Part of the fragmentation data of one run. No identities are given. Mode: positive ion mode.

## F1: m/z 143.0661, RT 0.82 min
82.0270	55
84.0423	69
84.9599	109
90.9517	84
97.9657	64
125.0982	52
125.9893	59
143.0699	999

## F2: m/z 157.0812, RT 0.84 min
99.0457	89
106.9944	72
116.9793	99
141.0835	83
157.0848	999

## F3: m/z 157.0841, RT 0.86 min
124.9971	135
128.0094	102
139.1098	140
141.9659	107
157.0841	999

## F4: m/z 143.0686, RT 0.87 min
83.0255	95
85.0689	77
104.9638	52
114.9522	63
126.1013	68
128.9582	60
143.0686	999

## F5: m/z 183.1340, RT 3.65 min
97.9721	185
102.0350	131
125.0684	119
125.0932	138
142.9684	147
143.0837	152
155.0689	157
159.8629	81
159.9700	385
161.0973	119
165.0899	136
176.9996	31
179.0003	62
183.1353	999

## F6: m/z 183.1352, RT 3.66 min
93.0641	41
97.9750	153
106.9413	162
109.1021	128
121.0987	178
124.0471	128
141.9601	553
159.9736	91
161.1069	122
162.0808	178
164.0729	106
166.0953	156
183.1361	999

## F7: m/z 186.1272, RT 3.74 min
111.0819	63
127.0930	233
133.9768	59
145.0800	76
146.0863	93
146.9583	66
157.1286	97
163.1160	999
164.1204	260
167.9699	74
169.1199	43
181.1256	122
186.1305	856

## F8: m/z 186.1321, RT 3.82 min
99.0648	182
125.9552	73
127.0882	53
132.9529	44
133.0184	44
134.9629	85
144.9196	50
145.1101	233
161.9655	78
163.1165	999
164.1190	358
165.1083	31
167.0926	76
169.1213	73
181.1226	192
186.1314	874

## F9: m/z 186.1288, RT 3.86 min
95.0140	122
99.0642	68
100.0624	103
112.0476	42
118.1455	24
127.0966	208
145.0004	122
145.1037	104
162.8446	61
163.0219	56
163.0806	92
163.1138	999
164.1150	170
167.0652	73
171.1086	59
181.1007	62
181.1274	112
182.1045	83

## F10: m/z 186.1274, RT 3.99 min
93.0366	41
95.0133	71
97.0380	103
99.0620	34
125.0986	64
127.0798	64
140.1084	59
145.0927	48
145.1073	49
145.9507	41
147.0818	52
163.1152	999
164.0937	49
164.1180	215
169.1213	67
181.1235	244
182.1295	36
186.1298	991

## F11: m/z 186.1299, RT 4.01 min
89.0392	41
95.0192	65
95.0822	56
97.0635	46
99.0601	50
113.9628	45
121.0702	45
126.0549	46
127.0894	95
145.1049	105
161.1030	41
163.1146	999
164.1164	95
169.0879	73
169.1568	49
179.9734	32
181.1172	83
186.1314	781

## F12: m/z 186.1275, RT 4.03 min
79.0124	44
111.0490	56
114.9568	45
122.0694	67
125.0504	69
125.0904	48
127.0171	62
127.0961	193
145.1071	99
156.9929	44
163.0827	51
163.1152	966
163.9407	46
164.1293	46
169.0922	67
181.0958	51
181.1258	97
186.1314	999

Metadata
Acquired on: maXis
This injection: run type: blank
Study: Staphylococcus aureus SA113 - Mice atopic dermatitis experiments
Repository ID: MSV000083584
